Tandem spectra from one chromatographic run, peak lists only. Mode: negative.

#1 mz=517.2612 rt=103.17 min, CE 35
mz:
463.5124,499.5789,475.4638,473.4016,501.5930,403.3563,417.3318,489.3823,264.9933,462.9030,474.2939,513.5029,213.9901,498.6089
I(rel):
999,157,155,118,73,64,57,56,54,48,44,43,34,31

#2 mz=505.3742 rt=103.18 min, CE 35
mz:
459.4994,461.3582,487.4006,469.4992,490.3753,489.6564,433.3458
I(rel):
999,68,44,43,42,35,33

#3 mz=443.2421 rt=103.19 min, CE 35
mz:
407.4501,425.3570,399.3787,424.1487,411.4680,353.4299,398.4828,335.1894,289.2024,397.3888,337.3650,327.3789,237.2096,313.3546
I(rel):
999,348,326,129,112,112,98,94,68,66,61,50,46,46

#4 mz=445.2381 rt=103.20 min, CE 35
mz:
381.1689,407.4002,401.2085,409.4006,400.4120,426.7722,408.3206,399.1555,388.3184,355.2909,319.0839,373.4260
I(rel):
999,218,214,128,101,96,79,74,51,50,37,33

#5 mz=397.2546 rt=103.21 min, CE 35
mz:
343.2900,353.1666,379.3513,335.4094,351.1101,311.3005,359.2931,378.7145,377.2654,228.2882,339.2638,313.3263,327.2552,380.0633
I(rel):
999,315,232,211,193,161,148,109,87,76,75,64,63,58

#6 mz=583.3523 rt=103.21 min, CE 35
mz:
565.2992,539.5268,503.5374,331.3035,330.1515,564.3940,495.5643,309.0657,520.6524,541.5526,493.2537,567.3235,522.3299,481.5316
I(rel):
999,973,781,590,583,524,500,451,410,379,325,283,281,242

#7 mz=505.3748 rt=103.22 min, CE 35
mz:
459.4701,487.3510,491.4077,490.2255,469.3494,489.5768,461.4765,478.4462,371.4431,460.3580
I(rel):
999,99,97,76,59,56,54,40,33,31

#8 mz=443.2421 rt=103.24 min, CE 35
mz:
407.3533,399.4727,424.4286,425.4633,387.3693,355.2753,415.3716,371.3554,383.3017,411.4854,398.3441,314.2930,420.8117,337.2053
I(rel):
999,562,396,290,172,140,129,119,102,101,95,94,89,82

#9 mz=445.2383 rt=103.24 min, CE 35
mz:
381.1031,427.3804,401.2664,408.4096,429.2077,409.3446,353.2431,439.8147,387.1355,345.2823,426.2319,372.7901,388.4397,360.1924
I(rel):
999,413,393,228,111,106,95,78,72,65,63,62,61,60

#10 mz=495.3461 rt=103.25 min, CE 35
mz:
431.0327,477.1544,451.5508,477.7995,433.4831,479.4403,449.3174,381.0810,480.4131,456.8255,325.2460,437.2169,341.3787,343.2856
I(rel):
999,310,128,126,95,73,68,44,43,37,37,35,33,32

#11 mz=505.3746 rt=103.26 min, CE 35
mz:
459.5254,487.3557,461.3942,490.4631,443.3342,477.1712
I(rel):
999,106,92,35,34,32

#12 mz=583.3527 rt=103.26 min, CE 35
mz:
565.6329,564.6618,555.5455,539.3715,401.1924,481.4429,537.3868,521.1226,525.7047,553.3743,498.2705,330.1691,523.2153,328.9800
I(rel):
999,405,359,342,269,234,187,186,182,176,174,173,167,152

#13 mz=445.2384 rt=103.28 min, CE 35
mz:
381.1537,427.3537,401.4571,373.4118,407.4374,389.4193,409.2396,318.3948,372.2513,228.0546,203.0254,221.1789,439.5066,341.4167
I(rel):
999,335,271,232,205,185,142,140,137,118,86,86,80,78

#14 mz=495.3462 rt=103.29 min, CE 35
mz:
431.0201,477.4469,476.3518,423.4866,478.4117,479.3144,421.5036,450.5390,240.9620,449.3289,427.3007
I(rel):
999,353,170,125,83,78,72,51,46,44,40

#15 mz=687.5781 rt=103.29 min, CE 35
mz:
641.7272,669.4617
I(rel):
999,49

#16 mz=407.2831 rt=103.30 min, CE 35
mz:
389.3141
I(rel):
999

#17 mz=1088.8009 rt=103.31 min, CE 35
mz:
1043.6719,835.0608,1071.8055,712.6434,684.6238,758.8711,837.7545,687.9044,817.6213,1056.0125,534.3864,1042.6182,811.2760,941.7460
I(rel):
999,374,329,285,189,189,186,170,150,119,118,113,83,80

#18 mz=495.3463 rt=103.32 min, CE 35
mz:
431.1261,477.7166,423.4999,477.0056,451.4594,480.3253,421.4787,439.4288,479.3532,449.3481,467.3394,432.4582,433.4160,242.8725
I(rel):
999,336,219,122,98,75,70,60,49,48,45,44,43,43

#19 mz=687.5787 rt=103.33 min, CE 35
mz:
641.7125,279.2977,281.3473
I(rel):
999,47,33

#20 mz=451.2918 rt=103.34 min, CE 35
mz:
405.3487,432.9096,415.2195,407.3625
I(rel):
999,56,40,31

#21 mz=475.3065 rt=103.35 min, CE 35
mz:
443.3636,175.0402,375.3066,457.2950,444.3896,159.9213,429.4438,359.4288,413.4144,431.3579
I(rel):
999,267,193,68,68,60,44,41,34,32

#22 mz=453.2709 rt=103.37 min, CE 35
mz:
407.3468,435.2072
I(rel):
999,39

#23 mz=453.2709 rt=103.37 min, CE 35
mz:
408.3455,407.3929,301.2103,436.1451,302.2453,435.2150
I(rel):
999,562,175,58,53,49

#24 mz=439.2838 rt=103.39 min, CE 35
mz:
421.4528,395.2271,381.4674,420.4271,403.1834,411.4317,178.9844,377.1976,401.3748,396.3832,233.1499,323.0905,399.4116,315.2357
I(rel):
999,664,619,276,228,215,187,167,153,140,138,122,111,94

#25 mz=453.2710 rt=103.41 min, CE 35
mz:
407.3805,301.2587,435.2012
I(rel):
999,72,40

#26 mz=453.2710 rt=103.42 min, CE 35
mz:
408.3542,407.3996,301.2158,302.2809,435.2831,251.2148,436.1313
I(rel):
999,478,285,85,73,41,40

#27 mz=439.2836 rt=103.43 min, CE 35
mz:
421.4694,381.3354,395.3621,420.4720,393.3780,412.3622,353.7797,397.3148,411.7118,355.2726,409.7154,315.1490,269.2986,380.2455
I(rel):
999,723,490,260,172,88,87,83,78,75,53,51,51,49

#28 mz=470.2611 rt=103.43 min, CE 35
mz:
426.3749,451.3511,452.4414,425.7594,453.4482,407.4441,396.6792,450.1884,455.4651,456.3824,300.9468,441.0248,449.2948
I(rel):
999,400,396,355,126,86,50,49,39,37,36,35,33

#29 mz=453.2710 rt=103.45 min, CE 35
mz:
407.3375,301.1928,435.2757
I(rel):
999,77,47

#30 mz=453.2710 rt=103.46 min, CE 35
mz:
408.3449,301.2144,302.3170,435.5114,436.2859,251.1665
I(rel):
999,298,106,60,52,40

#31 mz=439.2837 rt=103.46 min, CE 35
mz:
395.3309,377.3285,420.2915,234.9444,303.2387,285.2356,411.6987,169.0844,418.4553,350.3519,311.3870,371.4224,337.7724,249.3101
I(rel):
999,823,713,491,419,318,295,237,232,211,199,195,195,190

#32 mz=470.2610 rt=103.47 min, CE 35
mz:
426.3827,451.2830,452.4514,453.3841,425.3476,413.3148,323.2752
I(rel):
999,605,502,155,139,36,34

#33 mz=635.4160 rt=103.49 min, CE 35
mz:
592.3676,598.4050,600.4661,618.5791,563.8740,617.8304,551.0814,530.4201,574.2221,356.2565,453.2373,289.9734,593.5648,368.1906
I(rel):
999,367,358,209,142,133,126,84,81,80,64,61,58,57

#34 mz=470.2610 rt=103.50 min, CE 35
mz:
426.3538,451.3937,452.3473,455.2189,440.7769,453.1209,369.2253,396.3347,443.3938
I(rel):
999,592,490,71,52,42,40,33,32

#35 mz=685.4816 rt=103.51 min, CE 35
mz:
279.3000,667.5803,423.3949,668.5142,625.3236,649.4258
I(rel):
999,73,60,40,36,35

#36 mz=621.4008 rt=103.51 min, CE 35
mz:
563.5663,488.7847,603.8917,224.8303,604.5543,328.2028,379.4400,576.5911,579.4681,413.3141,447.4546,565.2558,411.3313,518.2776
I(rel):
999,998,952,858,853,812,701,628,618,538,452,423,415,408

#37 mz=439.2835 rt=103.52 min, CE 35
mz:
423.1810,397.3649,395.4531,335.1282,365.3581,410.8448,412.3193,373.1989,353.3423,405.1419,269.2960,382.0585,213.1945,381.3222
I(rel):
999,744,519,310,147,121,113,110,109,107,106,87,86,85

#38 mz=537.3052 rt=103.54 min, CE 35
mz:
521.4540,493.5352,519.3269,475.7896,449.7469,419.3264,522.3488,283.2003,457.5352,453.4155,492.8486,284.0552,245.1962,491.3318
I(rel):
999,626,464,296,133,127,113,106,97,91,72,71,70,59

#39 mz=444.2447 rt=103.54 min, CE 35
mz:
399.4246,408.2475,425.4745,407.3753,387.4583,388.9602,416.8978,354.2164,332.3507,363.3787,415.2483,427.4987,367.2096,328.3250
I(rel):
999,804,486,454,434,196,146,142,140,119,110,98,97,92

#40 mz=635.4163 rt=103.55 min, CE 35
mz:
598.5208,600.4514,592.3463,618.5040,617.6956,597.7010,480.7697,606.0591,609.1965,604.1994,570.5485,595.3467,564.5270,452.9878
I(rel):
999,751,678,519,358,243,219,196,172,156,116,109,103,96

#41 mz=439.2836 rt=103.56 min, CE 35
mz:
397.4856,423.2159,347.2393,413.4511,382.3869,396.8124,379.3650,387.4192,354.7685,394.9196,342.3434,309.2779,389.4048,395.8146
I(rel):
999,939,634,435,395,313,176,165,151,137,131,112,109,97

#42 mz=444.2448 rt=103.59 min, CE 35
mz:
399.3673,387.3062,426.3919,407.4676,388.3751,349.4050,291.3652,416.4568,389.1599,441.4951,183.0740,401.3064,385.2147,398.0957
I(rel):
999,464,312,305,211,180,169,109,101,100,96,79,78,73

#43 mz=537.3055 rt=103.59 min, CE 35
mz:
521.5190,519.0883,522.4549,493.4363,283.7745,491.3555,520.0217,509.6924,478.9847,326.1161,475.7927,505.5314,499.6669,447.2701
I(rel):
999,486,401,298,244,211,194,145,112,92,91,80,72,70

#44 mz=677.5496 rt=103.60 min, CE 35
mz:
659.2815,633.5543,613.3248,632.7990,631.3594,361.2852,615.6396,268.9476,601.3082,545.5635,589.6807,619.5002,662.3983,641.3618
I(rel):
999,906,584,503,290,278,265,217,214,179,150,145,140,133

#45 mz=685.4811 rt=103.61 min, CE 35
mz:
423.2957,667.6231,668.6637,669.3780,649.2064,649.9879,447.3203,647.4866,631.4265,609.1306,617.7446,537.4713,565.2348,457.3506
I(rel):
999,599,328,284,260,199,178,178,178,167,166,118,116,109

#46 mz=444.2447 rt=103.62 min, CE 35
mz:
399.4338,400.3979,408.4051,291.1728,406.7018,435.1867,364.2032,426.5109,346.1531,381.2901,425.1377,373.3618,427.4111,354.4308
I(rel):
999,324,124,84,78,77,68,68,61,58,51,43,42,38

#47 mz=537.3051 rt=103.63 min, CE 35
mz:
521.4002,519.4802,522.4860,493.3730,505.2632,283.2541,447.5098,520.7121,509.5620,465.3210,469.2509,475.5291,287.0665,337.3947
I(rel):
999,843,360,336,185,175,174,164,144,120,100,89,89,75

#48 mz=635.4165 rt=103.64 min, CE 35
mz:
597.3849,599.4756,617.4394,473.4437,573.4874,579.8184,603.5312,591.6465,618.2473,481.4619,593.2397,549.3468,490.5787,567.1164
I(rel):
999,796,385,95,94,93,93,92,82,74,63,58,57,57

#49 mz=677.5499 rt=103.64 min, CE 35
mz:
659.7368,633.5739,559.6468,613.0230,631.0242,538.5281,579.7277,615.8401,421.8812,623.7479,593.0139,632.9290,658.6871,597.5147
I(rel):
999,994,729,614,585,546,487,457,419,388,295,277,267,258

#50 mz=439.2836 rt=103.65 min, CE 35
mz:
397.3249,423.1114,379.4212,395.2487,414.9431,347.2236,411.4536,258.9094,363.4315,356.2991,273.2169,413.4991,298.2294,387.1651
I(rel):
999,764,423,333,319,298,240,208,174,160,160,156,150,101

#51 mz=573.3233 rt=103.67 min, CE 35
mz:
519.4651
I(rel):
999

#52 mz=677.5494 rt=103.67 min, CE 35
mz:
659.2971,615.7595,633.0128,593.2907,613.2106,601.4282,633.8292,523.4448,623.3524,507.3753,549.5447,597.5486,439.4722,631.2571
I(rel):
999,724,716,619,459,449,415,369,362,308,281,275,243,235

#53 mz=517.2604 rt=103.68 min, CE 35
mz:
463.3832,499.4968,475.2690,473.4106,447.4106,501.3910,502.3217,489.3882,278.9557,461.5279,431.4270,362.1923
I(rel):
999,167,118,117,98,79,60,55,49,49,37,30

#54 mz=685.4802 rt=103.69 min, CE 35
mz:
423.4564,639.2479,667.4835,666.7628,429.3182,647.5903,668.5834,599.5307,617.6337,615.7163,601.5020,597.6332,658.2321,477.7370
I(rel):
999,596,509,498,452,420,371,368,296,213,202,200,180,170

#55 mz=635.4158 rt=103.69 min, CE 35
mz:
597.4333,599.4755,617.4338,591.5527,581.5636,573.5838,410.1283,441.2451,530.5522,567.3956,297.2516,453.9642,439.1548,603.5792
I(rel):
999,619,301,162,118,87,82,75,61,51,48,47,43,42

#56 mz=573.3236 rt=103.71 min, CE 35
mz:
519.4654
I(rel):
999

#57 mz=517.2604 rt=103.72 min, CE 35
mz:
463.4476,499.4474,473.5134,475.5766,501.4034,502.5458,474.5013,469.3284
I(rel):
999,186,105,77,76,68,39,32

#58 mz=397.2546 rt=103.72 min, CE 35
mz:
343.3676,379.1505,335.4165,353.4220,317.1127,339.2936,355.3717,351.2990,301.2799,361.1793,369.0768,267.2280,251.2959,333.2885
I(rel):
999,540,381,121,117,89,88,64,64,60,55,45,43,37

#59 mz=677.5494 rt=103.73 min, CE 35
mz:
634.1832,660.8624,526.3101,659.8428,632.2092,641.8863,663.4269,642.5822,622.5764,635.1014,597.6511,412.0929,632.8830,389.8347
I(rel):
999,789,493,493,482,374,327,327,284,281,259,250,245,238

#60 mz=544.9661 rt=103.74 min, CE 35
mz:
481.0970,500.4573,499.2940,501.3784,527.5620,393.3888,443.2886,471.4222,529.5494,526.4169,400.4162,491.5549,470.4360
I(rel):
999,336,319,174,154,45,44,42,41,41,34,33,30

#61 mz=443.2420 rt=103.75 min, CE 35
mz:
399.4278,407.4482,425.5107,381.2878,353.3673,371.4187,261.1874,389.2901,291.3594,315.1535,415.4154
I(rel):
999,354,77,75,72,51,45,43,37,37,36

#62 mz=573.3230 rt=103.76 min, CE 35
mz:
519.4280,555.4554,536.5983
I(rel):
999,48,34

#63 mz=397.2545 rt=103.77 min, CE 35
mz:
343.3209,325.3515,379.4030,339.3240,353.3759,335.3636,380.2455,351.3155,337.3077,359.2121,257.2850,317.2935,323.6580,329.3712
I(rel):
999,810,518,325,305,267,189,162,152,130,89,89,78,75

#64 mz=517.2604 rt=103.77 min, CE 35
mz:
463.3852,499.4601,501.5424,475.5739,489.8607,473.2265,425.1993,489.1916,502.3266,371.7136,264.1345,447.3680
I(rel):
999,372,108,89,74,68,60,55,52,50,39,32

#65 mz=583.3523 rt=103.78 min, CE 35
mz:
565.4061,568.1677,523.4526,539.5850,369.2585,375.2477,332.2037,429.0510,414.7016,372.2119,566.5266,525.6036,527.2462,529.4390
I(rel):
999,435,297,264,256,213,198,197,194,194,190,187,182,175

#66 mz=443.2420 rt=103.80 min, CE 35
mz:
399.4606,407.3976,353.3935,411.1600,291.1663,386.8858,348.2504,425.4115,359.2293,305.0418,383.3867,389.4530,415.3143,373.3481
I(rel):
999,674,135,124,79,78,71,62,55,53,52,42,40,37

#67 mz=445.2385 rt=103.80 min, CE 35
mz:
381.0235,400.4524,407.4752,409.2216,401.3715,408.4516,426.8091,382.7074,389.8915,398.7131,417.3552,361.3023,429.0638,345.0681
I(rel):
999,271,189,175,149,83,68,67,45,41,37,35,34,33

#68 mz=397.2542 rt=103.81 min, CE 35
mz:
325.3381,343.3463,379.3736,353.2489,335.2534,377.3817,375.2207,351.3242,295.1113,313.1913,329.0879,323.4018,270.1111,223.1864
I(rel):
999,455,386,301,174,95,83,79,55,52,41,39,36,35

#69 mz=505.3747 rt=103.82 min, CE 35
mz:
459.5287,461.4499,487.1555,488.1082
I(rel):
999,71,33,31

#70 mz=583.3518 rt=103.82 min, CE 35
mz:
565.6428,537.5496,581.3452,539.5721,470.3343,525.2574,564.5319,527.3712,521.2223,566.5270,437.8370,509.4366,540.2188,365.3190
I(rel):
999,880,460,370,329,323,310,268,207,202,191,176,166,163

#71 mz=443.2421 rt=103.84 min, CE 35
mz:
407.4086,424.3159,425.3754,398.8114,387.3830,335.2969,353.2698,330.1860,439.2746,382.8462,370.1303,371.4059,415.2587,189.1987
I(rel):
999,599,424,352,247,202,173,126,119,100,99,97,88,73

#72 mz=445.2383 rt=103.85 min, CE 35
mz:
381.1175,400.4305,407.3855,427.4331,401.4753,409.3103,399.2539,417.3348,426.6852,408.4355,413.1615,354.9504,387.2748,354.1569
I(rel):
999,270,229,189,149,138,102,96,76,75,65,57,51,47

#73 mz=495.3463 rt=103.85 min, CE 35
mz:
431.0678,477.4580,478.4802,450.9389,479.3421,433.4295,476.5549,423.4113,461.0693,459.2269,313.3316
I(rel):
999,352,67,66,61,60,54,39,39,37,31

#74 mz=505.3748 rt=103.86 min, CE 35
mz:
459.4900,461.4687,487.4653,249.1452
I(rel):
999,61,40,32

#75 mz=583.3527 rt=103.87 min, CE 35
mz:
539.4893,565.1467,468.2207,503.5186,508.5281,386.8576,537.5230,529.7378,479.2621,467.4979,524.7272,368.4400,496.3499,566.9587
I(rel):
999,840,678,395,395,344,312,295,280,280,273,272,256,256

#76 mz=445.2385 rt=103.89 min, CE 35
mz:
381.1255,407.4231,427.3587,401.4776,355.3796,398.9705,426.5132,353.3112,400.7167,411.3819,303.8614,412.6900,417.2094,292.2815
I(rel):
999,173,163,140,105,78,71,57,52,49,48,45,37,34

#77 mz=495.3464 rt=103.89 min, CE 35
mz:
431.0265,477.4673,451.5430,479.3479,313.3094,476.4171,407.4738,478.3448,449.1866,459.0182
I(rel):
999,215,150,104,68,64,56,56,50,37

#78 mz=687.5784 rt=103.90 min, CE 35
mz:
641.7418,669.2834,280.2630
I(rel):
999,63,36

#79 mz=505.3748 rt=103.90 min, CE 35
mz:
459.4681,487.4364,461.3994,449.2735,443.3302,441.3519,477.2792,503.2118
I(rel):
999,106,102,48,47,38,36,35

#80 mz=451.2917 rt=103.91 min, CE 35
mz:
405.3529,433.4362,415.3106
I(rel):
999,40,35

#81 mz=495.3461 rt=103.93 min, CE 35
mz:
431.1086,477.4431,451.4539,478.3491,476.4888,479.4662,313.3891,480.3600,449.3943,450.4669
I(rel):
999,268,265,110,108,102,65,64,54,34

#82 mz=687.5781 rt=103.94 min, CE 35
mz:
641.7453,280.2368,669.5964,643.4987
I(rel):
999,91,44,37

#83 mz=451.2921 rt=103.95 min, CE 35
mz:
405.4209,433.3564
I(rel):
999,44

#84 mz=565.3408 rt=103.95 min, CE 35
mz:
519.5312,547.7050,269.1605,521.3700,532.6855,271.2584,262.8630,503.5836,413.4185,481.0985,533.4069,467.3120,529.2105,459.5231
I(rel):
999,953,549,306,291,271,241,189,179,149,142,122,118,118

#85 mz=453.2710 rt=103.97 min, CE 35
mz:
407.3422,435.2500
I(rel):
999,35

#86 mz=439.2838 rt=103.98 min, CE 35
mz:
421.5098,403.3863,420.3897,393.4017,395.0946,349.3220,249.2952,255.2258,399.3637,387.4669,411.3691,219.2681,215.0580,183.0616
I(rel):
999,379,324,240,200,180,157,121,115,106,100,99,89,84

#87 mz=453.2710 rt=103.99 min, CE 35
mz:
408.3304,407.3474
I(rel):
999,108

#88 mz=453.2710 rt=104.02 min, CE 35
mz:
407.3488,435.0735
I(rel):
999,41

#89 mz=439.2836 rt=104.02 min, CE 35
mz:
421.4491,377.4503,395.2038,369.6748,385.1201,411.4717,420.3614,403.2048,281.2863,394.3725,367.3365,352.3885,386.9716,321.0581
I(rel):
999,430,271,129,119,114,112,101,90,90,89,81,77,72

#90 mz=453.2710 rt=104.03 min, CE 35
mz:
408.3659,436.2332
I(rel):
999,44

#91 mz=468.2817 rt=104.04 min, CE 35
mz:
426.2507,451.4344,452.3436,456.2831,424.0633
I(rel):
999,197,62,40,32

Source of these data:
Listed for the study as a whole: Petroselinum crispum, blank sample
Instrument: LTQ-FT (Thermo Fisher Scientific)
Sample: tissue: root; cultivar: Paramount; organism: Petroselinum crispum; treatment: cultivation shelf grown, 15N labeled
Study: LC-MS analysis of parsley
